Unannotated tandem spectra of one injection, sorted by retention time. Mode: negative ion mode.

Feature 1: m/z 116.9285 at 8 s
100.9251: 999

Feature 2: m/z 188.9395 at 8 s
126.9050: 999

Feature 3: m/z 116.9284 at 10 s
116.9284: 999

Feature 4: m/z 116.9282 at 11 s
116.9267: 999
102.7039: 506
100.9251: 519

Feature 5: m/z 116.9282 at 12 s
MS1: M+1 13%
117.0462: 999
116.9285: 904

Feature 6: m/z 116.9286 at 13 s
116.9287: 999

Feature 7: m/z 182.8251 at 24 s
182.8251: 791
138.9227: 532
100.9257: 999

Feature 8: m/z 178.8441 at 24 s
178.8440: 999
100.9258: 92

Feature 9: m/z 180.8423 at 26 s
180.8422: 984
178.8434: 999
138.9225: 693

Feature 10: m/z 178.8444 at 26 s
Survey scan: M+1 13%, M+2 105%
178.8430: 999
100.9271: 143

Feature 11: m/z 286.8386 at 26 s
184.8395: 573
124.9889: 999

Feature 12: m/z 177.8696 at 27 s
160.8434: 999

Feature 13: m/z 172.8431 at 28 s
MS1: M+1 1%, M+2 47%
172.8428: 999
128.8931: 355
116.9422: 130

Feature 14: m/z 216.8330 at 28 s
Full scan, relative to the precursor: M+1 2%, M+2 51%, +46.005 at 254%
174.8410: 93
172.8431: 999

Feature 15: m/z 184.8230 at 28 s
184.8225: 999

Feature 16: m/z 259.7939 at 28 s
178.9167: 999
170.8454: 799

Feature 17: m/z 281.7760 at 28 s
218.8300: 390
216.8328: 118
206.0066: 88
201.9917: 478
199.9940: 390
182.8252: 517
180.8279: 796
179.8678: 323
175.8065: 99
174.8416: 999
172.8426: 420
162.8414: 127
139.0027: 120
126.9057: 88
124.9866: 127

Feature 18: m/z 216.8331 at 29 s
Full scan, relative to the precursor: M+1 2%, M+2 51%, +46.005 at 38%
174.8411: 67
172.8432: 999

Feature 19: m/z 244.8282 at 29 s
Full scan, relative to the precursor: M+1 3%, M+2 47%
200.9191: 62
174.9901: 101
174.8420: 83
172.8430: 999

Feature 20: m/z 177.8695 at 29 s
176.9198: 999

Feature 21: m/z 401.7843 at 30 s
216.8366: 333
202.8996: 378
184.8229: 720
174.8414: 666
172.8429: 585
126.9045: 999
124.9881: 495
120.9068: 342
118.9969: 333
100.9889: 801

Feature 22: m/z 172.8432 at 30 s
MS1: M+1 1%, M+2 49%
172.8426: 999
128.8938: 389

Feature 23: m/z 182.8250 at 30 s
182.8253: 999
181.0540: 245
180.8417: 433
180.8265: 399
147.2988: 85

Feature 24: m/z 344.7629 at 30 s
267.8210: 87
265.8232: 81
264.8362: 560
262.8386: 999
260.8419: 231
246.8289: 83
244.8284: 197
242.8301: 54
222.8415: 58
220.8301: 54
218.8471: 60
182.8249: 107
180.8260: 50
172.8433: 85
170.8451: 78
160.9215: 51
138.9216: 54
126.9048: 120

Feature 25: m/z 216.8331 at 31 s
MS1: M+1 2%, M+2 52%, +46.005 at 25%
174.8415: 76
172.8431: 999

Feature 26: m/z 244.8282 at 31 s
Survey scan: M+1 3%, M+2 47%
174.8410: 158
172.8438: 999

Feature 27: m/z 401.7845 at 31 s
264.7384: 333
202.9017: 283
201.9291: 276
182.8263: 269
170.8451: 383
126.9054: 999
124.9887: 383
116.9821: 319
100.9881: 638

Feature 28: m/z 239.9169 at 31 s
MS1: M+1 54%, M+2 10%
196.9145: 161
126.9044: 999

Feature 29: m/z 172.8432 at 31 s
172.8432: 999
170.8449: 432
130.8905: 25
129.8947: 18
128.8935: 210
126.8954: 115
102.1020: 20

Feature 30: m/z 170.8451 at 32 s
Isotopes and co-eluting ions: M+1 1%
170.8452: 999
130.9383: 25
130.0860: 30
126.8958: 346
112.8802: 93
100.0859: 53

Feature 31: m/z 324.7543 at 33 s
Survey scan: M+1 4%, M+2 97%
254.8329: 350
252.8332: 837
243.8703: 350
228.8349: 384
174.8425: 367
148.9208: 376
126.9061: 999

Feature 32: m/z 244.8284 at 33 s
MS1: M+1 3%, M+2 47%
172.8446: 999

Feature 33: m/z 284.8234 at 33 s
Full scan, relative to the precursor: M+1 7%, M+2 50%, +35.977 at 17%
182.8243: 310
126.9051: 999

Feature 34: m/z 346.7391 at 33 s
346.7393: 109
267.8212: 160
265.8221: 71
262.8376: 55
237.8257: 44
182.8245: 44
142.9125: 40
126.9051: 999

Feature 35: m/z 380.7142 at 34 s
380.7138: 142
126.9051: 999

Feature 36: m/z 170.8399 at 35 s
126.8953: 999

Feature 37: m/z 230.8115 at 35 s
230.8132: 316
126.9042: 999
114.0204: 308

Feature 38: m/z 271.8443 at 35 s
254.8197: 60
170.8400: 45
126.9053: 999

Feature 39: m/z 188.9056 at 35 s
126.9051: 999

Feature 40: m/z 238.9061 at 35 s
126.9058: 999

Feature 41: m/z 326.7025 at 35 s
326.7050: 323
126.9057: 999

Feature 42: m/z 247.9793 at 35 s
186.9568: 604
126.9044: 999

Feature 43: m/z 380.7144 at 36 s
380.7143: 137
126.9049: 999

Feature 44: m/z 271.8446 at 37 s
254.8160: 43
126.9058: 999

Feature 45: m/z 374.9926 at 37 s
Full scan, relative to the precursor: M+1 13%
217.0036: 999
216.8287: 98
216.7989: 120
174.9924: 238
173.0147: 227
172.8427: 169
126.9054: 941

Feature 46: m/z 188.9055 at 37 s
126.9051: 999

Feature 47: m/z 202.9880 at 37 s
174.9899: 999
160.9770: 555
156.9825: 826
132.9833: 617

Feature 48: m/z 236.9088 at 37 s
129.9870: 812
126.9016: 833
118.9138: 999

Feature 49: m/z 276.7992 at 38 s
276.7994: 779
126.9045: 999

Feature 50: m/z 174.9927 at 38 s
132.9816: 999

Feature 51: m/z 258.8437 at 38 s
120.9134: 999

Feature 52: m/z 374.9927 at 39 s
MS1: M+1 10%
236.9104: 141
218.0041: 189
217.0051: 999
174.9916: 178
126.9051: 691

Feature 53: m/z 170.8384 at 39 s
170.8470: 999

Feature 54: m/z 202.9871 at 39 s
174.9930: 918
140.7305: 999

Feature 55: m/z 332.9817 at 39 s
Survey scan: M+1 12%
290.9705: 427
217.0007: 999
174.9901: 763

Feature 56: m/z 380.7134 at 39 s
380.7141: 137
126.9050: 999

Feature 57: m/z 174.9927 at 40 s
132.9827: 999

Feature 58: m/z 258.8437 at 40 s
258.8415: 999

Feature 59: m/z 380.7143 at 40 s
380.7141: 130
126.9049: 999

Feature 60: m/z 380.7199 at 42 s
380.7148: 157
126.9051: 999

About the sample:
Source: Asparagopsis taxiformis
MS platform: Bruker timsTOF
Study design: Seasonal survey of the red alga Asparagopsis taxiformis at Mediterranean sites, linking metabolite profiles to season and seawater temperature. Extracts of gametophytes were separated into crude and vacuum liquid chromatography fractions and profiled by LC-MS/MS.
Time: Spring
Material: gametophyte thalli
Sampling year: 2023
Run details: temp: 21
Dataset: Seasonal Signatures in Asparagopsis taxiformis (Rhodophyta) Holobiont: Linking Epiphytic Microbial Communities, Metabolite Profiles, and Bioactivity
